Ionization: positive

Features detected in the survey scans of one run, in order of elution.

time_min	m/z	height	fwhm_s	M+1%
5.01	145.935	1.8e1	4	-
5.03	301.157	1.3e1	3	-
5.04	437.132	2.0e1	3	-
5.05	738.100	3.4e1	4	-
5.05	693.101	1.8e1	7	-
5.05	110.018	1.5e1	11	-
5.06	493.138	6.0e1	4	-
5.06	158.003	2.2e1	15	-
5.06	561.169	2.1e1	3	-
5.07	596.280	4.5e1	5	-
5.07	801.225	4.1e1	3	-
5.07	341.137	3.1e1	4	-
5.08	172.002	1.2e1	4	-
5.11	307.104	3.8e1	3	-
5.12	580.161	1.9e1	4	-
5.12	630.063	1.4e1	4	-
5.12	103.037	1.3e1	2	-
5.14	191.141	2.7e1	3	-
5.15	177.055	2.2e1	5	-
5.15	112.016	2.1e1	9	-
5.15	111.981	2.0e1	3	-
5.15	371.202	1.7e1	3	-
5.16	594.263	6.5e1	7	-
5.16	804.212	2.0e1	4	-
5.16	130.010	1.3e1	4	-
5.17	393.199	4.6e1	5	-
5.17	824.129	1.8e1	5	-
5.17	640.199	4.6e1	4	-
5.19	799.168	5.6e1	4	-
5.19	607.160	3.8e1	5	-
5.19	110.017	1.6e1	4	-
5.20	128.952	6.3e1	16	-
5.20	336.188	4.6e1	4	-
5.20	520.189	3.2e1	5	-
5.20	158.004	2.9e1	7	-
5.20	459.132	1.8e1	7	-
5.20	145.933	1.6e1	10	-
5.21	186.958	3.6e1	10	-
5.23	186.955	3.3e1	10	-
5.23	796.293	2.9e1	4	-
5.23	102.011	1.1e1	3	-
5.24	401.159	6.0e1	5	-
5.24	777.251	3.1e1	3	-
5.24	761.231	2.4e1	4	-
5.25	263.974	5.2e1	4	-
5.25	105.033	3.5e1	4	-
5.25	177.059	1.8e1	4	-
5.26	550.234	2.8e1	5	-
5.26	333.207	1.4e1	3	-
5.27	111.983	1.6e1	5	-
5.27	110.021	1.4e1	5	-
5.28	891.171	5.6e1	3	-
5.28	157.998	2.0e1	3	-
5.30	332.088	3.1e1	5	-
5.30	1477.374	2.8e1	3	-
5.30	713.243	2.4e1	3	-
5.30	546.035	1.4e1	3	-
5.31	1017.247	4.6e1	4	-
5.31	497.155	4.2e1	4	-
5.31	633.076	3.4e1	5	39
5.31	1038.651	2.3e1	3	-
5.31	631.098	2.0e1	3	-
5.31	1284.715	1.6e1	3	-
5.32	592.048	6.4e1	5	-
5.32	525.125	4.8e1	3	-
5.32	999.240	2.5e1	3	-
5.33	508.115	2.1e1	4	-
5.34	128.954	4.3e1	3	-
5.34	830.164	3.9e1	3	-
5.34	831.196	2.4e1	3	-
5.35	507.108	6.0e1	4	-
5.35	158.003	2.7e1	15	-
5.35	112.021	1.6e1	5	-
5.35	948.135	1.3e1	4	-
5.36	267.068	3.5e1	3	-
5.37	149.133	3.9e1	3	-
5.37	284.076	3.6e1	4	-
5.37	801.224	3.2e1	4	-
5.38	111.520	1.1e1	3	-
5.39	115.964	1.6e1	8	-
5.39	114.970	1.1e1	5	-
5.40	141.960	4.4e1	13	-
5.40	836.260	3.3e1	3	-
5.40	169.983	2.0e1	10	-
5.40	177.050	1.1e1	5	-
5.41	520.233	3.9e1	6	-
5.43	111.979	1.7e1	8	-
5.44	186.958	3.4e1	9	-
5.44	110.016	1.8e1	7	-
5.45	113.964	6.9e1	38	-
5.45	128.952	6.1e1	22	-
5.45	775.198	3.6e1	4	-
5.48	112.019	1.8e1	4	-
5.48	145.928	1.6e1	5	-
5.49	111.986	2.0e1	12	-
5.49	110.019	1.8e1	11	-
5.49	100.506	1.4e1	4	-
5.50	175.148	5.2e1	4	-
5.50	283.156	3.4e1	4	-
5.50	805.240	2.6e1	4	-
5.50	171.996	2.3e1	7	-
5.51	154.980	1.2e1	3	-
5.52	102.011	1.5e1	10	-
5.53	771.218	5.1e1	4	-
5.53	772.190	3.1e1	5	-
5.53	736.214	2.9e1	4	-
5.53	479.120	2.3e1	4	-
5.53	496.136	2.1e1	5	-
5.54	737.213	2.3e1	3	-
5.55	761.196	4.3e1	4	-
5.55	760.216	3.9e1	3	-
5.55	158.000	2.6e1	5	-
5.55	654.172	1.3e1	3	-
5.56	177.057	2.9e1	5	-
5.57	169.973	1.6e1	3	-
5.57	593.229	1.2e1	6	-
5.58	835.258	6.0e1	4	-
5.58	285.167	2.7e1	4	-
5.58	666.208	2.0e1	3	-
5.59	112.016	2.2e1	7	-
5.59	130.002	1.1e1	3	-
5.60	727.276	1.1e1	4	-
5.61	581.214	1.7e1	4	-
5.62	186.961	4.9e1	4	-
5.62	110.017	1.6e1	5	-
5.63	743.224	2.4e1	3	-
5.64	491.107	3.4e1	5	-
5.64	494.133	2.6e1	4	-
5.64	805.279	1.7e1	5	-
5.64	115.965	1.6e1	10	-
5.65	563.280	5.0e1	4	-
5.65	100.508	1.5e1	12	-
5.66	141.956	3.4e1	4	-
5.66	201.051	1.2e1	3	-
5.66	130.010	1.2e1	5	-
5.67	112.013	2.1e1	6	-
5.67	249.106	1.4e1	3	-
5.68	766.310	2.7e1	3	-
5.69	419.144	3.7e1	4	-
5.70	815.213	1.4e1	5	-
5.71	111.982	2.0e1	6	-
5.72	741.198	5.5e1	2	-
5.72	269.172	1.8e1	3	-
5.72	671.183	3.0e1	4	-
5.72	115.963	1.3e1	5	-
5.72	740.169	1.2e1	3	-
5.73	154.992	1.7e1	6	-
5.74	186.956	4.4e1	11	-
5.74	110.018	2.1e1	9	-
5.74	770.194	1.8e1	5	-
5.74	112.959	1.4e1	6	-
5.74	102.011	1.2e1	6	-
5.75	128.950	5.4e1	8	-
5.78	115.969	1.7e1	7	-
5.78	169.977	1.7e1	6	-
5.78	330.076	4.4e1	5	-
5.81	451.249	2.0e1	3	-
5.83	111.984	1.6e1	4	-
5.83	186.960	5.1e1	11	-
5.83	719.212	4.5e1	3	-
5.83	407.168	2.8e1	3	-
5.83	720.203	1.7e1	3	-
5.83	1210.140	1.4e1	5	-
5.85	219.102	4.5e1	4	-
5.87	454.258	3.0e1	3	-
5.88	227.023	4.3e1	3	-
5.88	210.025	2.9e1	3	-
5.89	139.983	1.3e1	4	-
5.89	111.985	1.8e1	6	-
5.91	775.192	4.6e1	5	-
5.91	832.220	2.8e1	3	-
5.92	833.239	1.5e1	4	-
5.93	121.031	3.9e1	3	-
5.93	233.988	3.6e1	5	-
5.94	311.137	2.7e1	4	-
5.94	110.016	1.6e1	12	-
5.94	689.194	4.7e1	5	-
5.94	1278.840	2.4e1	4	-
5.94	158.001	2.1e1	3	-
5.95	341.144	4.0e1	3	-
5.95	719.859	1.5e1	2	-
5.96	1469.144	3.0e1	2	-
5.98	687.187	5.9e1	3	-
5.98	801.219	2.0e1	7	-
5.99	685.182	1.8e1	4	-
5.99	114.973	1.3e1	6	-
6.00	141.962	4.5e1	7	-
6.00	745.179	4.1e1	3	-
6.03	422.227	2.0e1	3	-
6.03	145.925	1.2e1	6	-
6.04	570.339	1.8e1	4	-
6.05	111.982	2.7e1	7	-
6.05	112.955	1.3e1	4	-
6.05	159.967	1.2e1	8	-
6.06	115.964	2.0e1	8	-
6.07	599.128	3.2e1	3	-
6.08	186.957	4.9e1	19	-
6.08	776.200	3.7e1	4	-
6.08	112.013	2.5e1	6	-
6.09	765.216	2.5e1	4	-
